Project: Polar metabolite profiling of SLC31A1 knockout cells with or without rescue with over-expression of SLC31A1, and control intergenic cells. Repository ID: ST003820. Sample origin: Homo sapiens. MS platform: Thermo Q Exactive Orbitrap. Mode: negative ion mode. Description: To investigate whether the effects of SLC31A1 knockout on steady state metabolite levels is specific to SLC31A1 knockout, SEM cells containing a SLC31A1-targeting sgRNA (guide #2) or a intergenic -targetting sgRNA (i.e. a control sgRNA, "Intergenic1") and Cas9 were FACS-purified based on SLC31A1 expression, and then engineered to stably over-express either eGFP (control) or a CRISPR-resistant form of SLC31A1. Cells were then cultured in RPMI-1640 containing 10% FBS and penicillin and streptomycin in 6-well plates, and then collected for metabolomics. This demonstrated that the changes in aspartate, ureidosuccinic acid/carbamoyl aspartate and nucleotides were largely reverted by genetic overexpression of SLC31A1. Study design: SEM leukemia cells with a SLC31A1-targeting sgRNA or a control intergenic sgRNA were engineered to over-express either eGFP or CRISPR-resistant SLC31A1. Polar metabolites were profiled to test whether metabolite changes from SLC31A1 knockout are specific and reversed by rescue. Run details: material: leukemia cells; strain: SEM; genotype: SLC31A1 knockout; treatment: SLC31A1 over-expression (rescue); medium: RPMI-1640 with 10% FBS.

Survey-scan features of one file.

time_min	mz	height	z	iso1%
0.35	134.036	4.4e5	-	-
0.35	175.063	4.3e5	-	-
0.35	122.036	4.2e5	-	-
0.35	147.068	3.8e5	-	-
0.35	189.078	3.6e5	-	-
0.35	150.067	3.5e5	-	-
0.35	198.078	3.5e5	-	-
0.35	118.041	3.4e5	-	-
0.35	162.067	3.3e5	-	-
0.35	187.062	3.0e5	-	-
0.35	177.078	3.0e5	-	-
0.35	108.021	2.5e5	-	-
0.60	114.936	4.7e5	-	-
0.63	232.925	3.3e5	-	-
0.73	114.936	4.9e5	-	-
0.73	232.925	3.8e5	-	-
0.93	83.025	6.3e5	-	-
1.03	114.936	4.9e5	-	-
1.03	123.056	3.2e5	-	-
1.05	132.057	1.3e6	-	-
1.05	171.068	9.0e5	-	-
1.05	232.925	7.8e5	-	-
1.05	130.041	6.9e5	-	-
1.05	145.052	6.5e5	-	-
1.05	157.052	5.4e5	-	-
1.05	131.036	5.4e5	-	-
1.05	120.057	4.5e5	-	-
1.05	133.052	4.5e5	-	-
1.05	159.068	4.1e5	-	-
1.05	198.079	3.7e5	-	-
1.05	186.078	3.3e5	-	-
1.05	118.041	3.0e5	-	-
1.05	185.083	2.8e5	-	-
1.05	189.078	2.6e5	-	-
1.05	172.063	2.6e5	-	-
1.05	173.083	2.5e5	-	-
1.05	144.057	2.5e5	-	-
1.19	107.036	8.5e5	-	-
1.19	114.936	5.0e5	-	-
1.19	171.068	5.0e5	-	-
1.19	145.052	4.0e5	-	-
1.19	131.036	2.7e5	-	-
1.22	232.925	2.9e5	-	-
1.35	232.925	2.7e5	-	-
1.44	232.925	5.4e5	-	-
1.54	125.900	3.1e5	-	-
1.60	834.530	3.1e6	1	74
1.60	819.519	1.7e6	1	46
1.60	911.565	1.2e6	1	44
1.60	909.550	9.2e5	1	58
1.60	821.532	9.0e5	1	39
1.60	123.902	8.4e5	-	-
1.60	833.518	4.1e5	-	-
1.60	843.518	3.4e5	-	-
1.60	881.520	2.8e5	-	-
1.60	417.769	2.7e5	-	-
1.60	232.924	2.7e5	-	-
1.60	619.216	2.5e5	1	33
1.60	132.868	2.5e5	-	-
1.62	465.305	3.5e5	-	-
1.62	747.519	3.3e6	1	70
1.62	861.550	1.9e6	1	52
1.62	868.570	1.9e6	-	-
1.62	786.530	1.7e6	-	-
1.62	894.586	8.8e5	-	-
1.62	746.513	8.5e5	-	-
1.62	765.528	7.5e5	-	-
1.62	945.353	7.0e5	1	56
1.62	791.546	6.4e5	-	-
1.62	913.579	5.4e5	-	-
1.62	859.534	5.2e5	1	70
1.62	647.248	3.9e5	-	-
1.62	961.330	3.4e5	-	-
1.62	98.396	3.4e5	-	-
1.62	409.278	3.0e5	1	30
1.62	339.179	2.9e5	-	-
1.62	313.149	2.5e5	-	-
1.64	381.247	1.3e6	-	-
1.64	473.283	1.1e6	1	27
1.64	395.263	7.5e5	1	35
1.64	368.235	3.1e5	-	-
1.65	836.544	2.7e6	1	52
1.65	760.514	2.0e6	-	-
1.65	742.541	1.9e6	-	-
1.65	884.538	1.9e6	-	-
1.65	325.168	1.5e6	-	-
1.65	774.543	9.8e5	-	-
1.65	130.931	7.6e5	-	-
1.65	165.041	6.6e5	-	-
1.65	773.534	6.4e5	-	-
1.65	421.227	6.3e5	1	43
1.65	534.489	5.1e5	-	-
1.65	896.600	5.0e5	-	-
1.65	98.398	4.9e5	-	-
1.65	762.509	4.6e5	-	-
1.65	342.199	4.5e5	-	-
1.65	477.290	3.4e5	-	-
1.65	489.278	3.2e5	-	-
1.65	284.259	3.1e5	-	-
1.65	449.250	2.7e5	-	-
1.65	223.028	2.5e5	-	-
1.67	353.216	1.3e6	1	19
1.67	312.291	6.5e5	-	-
1.67	698.559	5.8e5	1	50
1.67	646.615	2.6e5	1	48
1.68	536.506	2.2e6	1	29
1.68	311.154	2.1e6	-	-
1.68	764.524	1.8e6	-	-
1.68	775.550	1.7e6	1	62
1.68	767.544	1.4e6	1	58
1.68	367.231	1.3e6	-	-
1.68	866.554	1.1e6	1	45
1.68	869.574	1.1e6	-	-
1.68	810.530	9.8e5	1	59
1.68	787.533	8.2e5	-	-
1.68	871.590	7.9e5	-	-
1.68	311.193	6.7e5	-	-
1.68	325.210	4.8e5	-	-
1.68	893.575	4.8e5	-	-
1.68	832.572	4.8e5	-	-
1.68	848.680	4.5e5	-	-
1.68	720.497	4.3e5	-	-
1.68	463.265	4.0e5	-	-
1.68	714.508	4.0e5	-	-
1.68	282.252	3.3e5	-	-
1.68	325.153	2.7e5	-	-
1.68	355.195	2.5e5	-	-
1.70	311.317	3.5e5	-	-
1.70	183.012	2.8e6	-	-
1.70	863.565	1.7e6	1	53
1.70	722.514	1.4e6	-	-
1.70	819.559	1.3e6	-	-
1.70	844.571	1.3e6	1	59
1.70	672.407	8.4e5	-	-
1.70	806.555	8.1e5	-	-
1.70	337.184	8.0e5	1	38
1.70	114.936	6.8e5	-	-
1.70	700.438	6.0e5	-	-
1.70	399.254	5.8e5	-	-
1.70	196.984	5.2e5	-	-
1.70	77.794	5.0e5	-	-
1.70	701.511	4.5e5	-	-
1.70	697.481	3.6e5	-	-
1.70	91.178	3.5e5	-	-
1.70	277.144	3.2e5	-	-
1.70	688.493	2.6e5	-	-
1.70	392.762	2.5e5	-	-
1.73	848.602	3.2e6	1	47
1.73	766.542	3.1e6	-	-
1.73	750.545	2.1e6	-	-
1.73	870.586	1.9e6	-	-
1.73	764.564	1.7e6	-	-
1.73	842.555	1.2e6	-	-
1.73	673.482	1.1e6	-	-
1.73	743.543	1.1e6	-	-
1.73	872.600	1.0e6	-	-
1.73	686.421	8.9e5	-	-
1.73	341.179	8.1e5	-	-
1.73	814.559	5.6e5	-	-
1.73	645.451	5.3e5	1	48
1.73	437.953	5.3e5	-	-
1.73	395.151	4.4e5	-	-
1.75	311.150	2.4e6	-	-
1.75	265.148	1.1e6	-	-
1.75	699.497	7.4e5	-	-
1.75	671.467	3.9e5	-	-
1.76	716.524	1.1e6	-	-
1.76	325.148	1.1e6	-	-
1.76	436.961	8.3e5	-	-
1.76	838.557	6.7e5	-	-
1.76	311.314	5.9e5	-	-
1.76	451.952	5.2e5	-	-
1.76	253.217	5.2e5	-	-
1.76	80.130	4.9e5	-	-
1.76	297.289	3.6e5	-	-
1.78	249.153	2.9e6	1	13
1.78	818.556	2.7e6	-	-
1.78	281.249	2.3e6	-	-
1.78	269.249	1.4e6	-	-
1.78	154.996	1.3e6	-	-
1.78	307.137	1.1e6	-	-
1.78	223.028	1.0e6	-	-
1.78	422.765	8.7e5	-	-
1.78	351.004	8.2e5	-	-
1.78	337.013	7.5e5	-	-
1.78	81.688	7.0e5	-	-
1.78	486.940	6.9e5	-	-
1.78	311.133	6.9e5	-	-
1.78	81.688	6.8e5	-	-
1.78	339.164	6.8e5	-	-
1.78	321.153	6.6e5	-	-
1.78	673.410	4.5e5	-	-
1.80	482.254	1.1e6	-	-
1.81	763.562	3.4e6	-	-
1.81	275.979	2.8e6	-	-
1.81	180.012	2.7e6	-	-
1.81	224.002	2.6e6	-	-
1.81	847.590	2.5e6	-	-
1.81	94.114	2.5e6	-	-
1.81	227.202	2.4e6	1	21
1.81	248.080	2.3e6	-	-
1.81	350.017	2.3e6	-	-
1.81	528.274	2.2e6	-	-
1.81	763.205	2.2e6	-	-
1.81	798.249	2.1e6	-	-
1.81	305.019	1.7e6	-	-
1.81	506.979	1.6e6	-	-
1.81	314.951	1.5e6	-	-
1.81	241.217	1.5e6	-	-
1.81	327.164	1.1e6	-	-
1.81	94.753	1.1e6	-	-
1.81	168.966	1.1e6	-	-
1.81	105.751	1.1e6	-	-
1.81	334.001	1.1e6	-	-
1.81	293.122	9.7e5	-	-
1.81	378.805	9.2e5	-	-
1.81	393.769	9.1e5	-	-
1.81	151.981	7.4e5	-	-
1.81	552.274	7.2e5	-	-
1.81	225.010	7.0e5	-	-
1.81	179.017	6.9e5	-	-
1.81	554.289	6.8e5	-	-
1.81	687.425	6.6e5	-	-
1.81	316.949	6.5e5	-	-
1.81	674.485	4.4e5	-	-
1.81	506.289	3.8e5	-	-
1.83	276.987	2.8e6	-	-
1.83	391.024	2.5e6	1	24
1.83	280.952	1.5e6	-	-
1.83	416.948	9.9e5	-	-
1.83	373.992	8.0e5	-	-
1.83	318.998	8.0e5	-	-
1.83	324.172	7.8e5	-	-
1.83	673.157	6.9e5	-	-
1.83	260.992	3.0e6	-	-
1.83	423.021	2.6e6	-	-
1.83	185.969	2.4e6	-	-
1.83	382.997	2.1e6	-	-
1.83	226.029	2.1e6	-	-
1.83	878.971	1.6e6	-	-
1.83	226.027	1.6e6	-	-
1.83	94.112	1.5e6	-	-
1.83	205.160	1.5e6	-	-
1.83	259.984	1.3e6	-	-
1.83	269.122	1.1e6	-	-
1.83	94.225	1.1e6	-	-
1.83	336.012	1.1e6	-	-
1.83	281.122	1.1e6	-	-
1.83	290.990	1.1e6	-	-
1.83	426.987	8.4e5	-	-
1.83	94.224	7.1e5	-	-
1.83	271.228	6.6e5	-	-
1.83	305.975	6.0e5	-	-
1.83	225.927	5.4e5	-	-
1.83	243.010	4.2e5	-	-
1.83	306.027	4.1e5	-	-
1.85	239.060	1.4e6	-	-
1.85	294.179	1.3e6	-	-
1.85	341.060	1.3e6	-	-
1.85	363.978	1.1e6	-	-
1.85	267.106	6.2e5	-	-
1.85	349.030	3.4e5	-	-
1.86	422.973	2.9e6	-	-
1.86	422.958	1.9e6	-	-
1.86	123.999	1.5e6	-	-
1.86	388.061	1.5e6	-	-
1.86	154.004	1.5e6	-	-
1.86	229.017	1.3e6	-	-
1.86	794.553	1.3e6	-	-
1.86	832.985	1.2e6	-	-
1.86	485.992	1.0e6	-	-
1.86	815.028	1.0e6	-	-
1.86	296.141	9.0e5	-	-
1.86	226.003	8.8e5	-	-
1.86	257.176	8.5e5	-	-
1.86	313.148	8.0e5	-	-
1.86	765.528	7.4e5	-	-
1.86	253.217	6.7e5	-	-
1.86	233.155	6.3e5	-	-
1.86	585.360	6.3e5	-	-
1.86	437.267	6.2e5	-	-
1.86	423.223	6.0e5	-	-
1.86	806.591	5.7e5	-	-
1.86	244.017	5.1e5	-	-
1.86	277.145	4.8e5	-	-
1.86	394.270	4.7e5	-	-
1.86	288.016	3.3e5	-	-
1.88	309.171	1.8e6	-	-
1.88	321.001	5.2e5	-	-
1.89	212.002	3.2e6	-	-
1.89	216.124	2.0e6	-	-
1.89	349.977	1.9e6	-	-
1.89	257.990	1.0e6	-	-
1.89	354.102	9.1e5	-	-
1.89	289.024	8.0e5	-	-
1.89	883.533	7.7e5	-	-
1.89	239.129	7.6e5	-	-
1.89	299.202	7.5e5	-	-
1.89	529.277	6.8e5	-	-
1.89	226.033	6.2e5	-	-
1.89	423.232	5.9e5	-	-
1.89	522.922	4.5e5	-	-
1.89	299.259	3.9e5	-	-
1.89	270.207	3.8e5	-	-
1.89	324.091	3.5e5	-	-
1.89	282.208	3.4e5	-	-
1.89	524.278	3.4e5	-	-
1.89	239.096	3.2e5	-	-
1.91	505.970	6.9e5	-	-
1.91	526.258	4.5e5	-	-
1.91	639.900	2.6e6	-	-
1.91	185.155	2.1e6	-	-
1.91	352.981	1.5e6	-	-
1.91	240.034	1.2e6	-	-
1.91	458.970	1.1e6	1	26
1.91	338.107	9.3e5	-	-
1.91	122.991	7.7e5	-	-
1.91	277.181	7.4e5	-	-
1.91	332.975	7.0e5	-	-
1.91	579.936	6.4e5	-	-
1.91	842.555	6.0e5	-	-
1.91	96.977	6.0e5	-	-
1.91	499.101	5.8e5	-	-
1.91	409.236	5.4e5	-	-
1.91	299.026	5.1e5	-	-
1.91	236.105	4.9e5	-	-
1.91	866.555	4.8e5	-	-
1.91	181.992	4.6e5	-	-
1.91	227.997	3.7e5	-	-
1.91	506.289	3.5e5	-	-
1.91	221.154	3.3e5	-	-
1.91	241.054	3.2e5	-	-
1.91	310.174	3.2e5	-	-
1.91	511.928	3.1e5	-	-
1.91	422.014	2.8e5	-	-
1.91	267.160	2.6e5	-	-
1.93	682.012	2.1e6	1	35
1.93	503.974	1.6e6	-	-
1.93	616.472	6.8e5	-	-
1.93	356.118	5.2e5	-	-
1.93	530.290	3.0e5	-	-
1.94	210.041	3.2e6	-	-
1.94	456.974	2.2e6	-	-
1.94	551.957	1.9e6	1	27
1.94	556.326	1.4e6	1	25
1.94	251.483	6.3e5	-	-
1.94	582.342	5.9e5	1	47
1.94	269.139	5.5e5	-	-
1.94	482.756	5.3e5	2	46
1.94	130.931	5.3e5	-	-
1.94	699.498	4.5e5	-	-
1.94	281.059	3.7e5	-	-
1.94	213.982	3.6e5	-	-
1.94	282.252	3.4e5	-	-
1.94	261.059	3.0e5	-	-
1.94	483.170	2.9e5	-	-
1.94	323.000	2.7e5	-	-
1.96	584.358	1.3e6	-	-
1.96	253.145	4.4e5	-	-
1.96	317.183	2.8e5	-	-
1.97	498.290	2.4e6	1	25
1.97	350.985	2.1e6	1	13
1.97	744.556	1.7e6	-	-
1.97	376.973	1.0e6	1	18
1.97	480.310	9.5e5	-	-
1.97	332.984	8.0e5	-	-
1.97	575.995	7.4e5	-	-
1.97	236.078	6.8e5	-	-
1.97	500.279	6.3e5	-	-
1.97	504.978	5.8e5	-	-
1.97	774.544	5.6e5	-	-
1.97	507.253	5.1e5	-	-
1.97	188.111	5.0e5	-	-
1.97	91.030	4.9e5	-	-
1.97	872.600	4.8e5	-	-
1.97	485.085	3.6e5	-	-
1.97	273.098	3.2e5	-	-
1.97	288.994	3.0e5	-	-
1.99	515.992	9.1e5	-	-
1.99	262.064	7.0e5	-	-
1.99	240.007	4.1e5	-	-
1.99	548.007	3.2e5	-	-
1.99	757.096	1.4e6	-	-
1.99	166.040	1.0e6	-	-
1.99	149.009	7.9e5	-	-
1.99	356.959	6.5e5	-	-
1.99	716.524	6.2e5	-	-
1.99	475.228	5.9e5	-	-
1.99	640.903	5.9e5	-	-
1.99	355.074	5.2e5	-	-
1.99	894.585	4.2e5	-	-
1.99	577.992	4.1e5	-	-
1.99	834.586	3.9e5	-	-
1.99	316.029	2.9e5	-	-
1.99	225.150	2.7e5	-	-
1.99	292.101	2.7e5	-	-
2.01	272.039	5.7e5	-	-
2.01	307.163	2.5e5	-	-
2.02	149.097	9.5e5	-	-
2.02	194.082	7.4e5	-	-
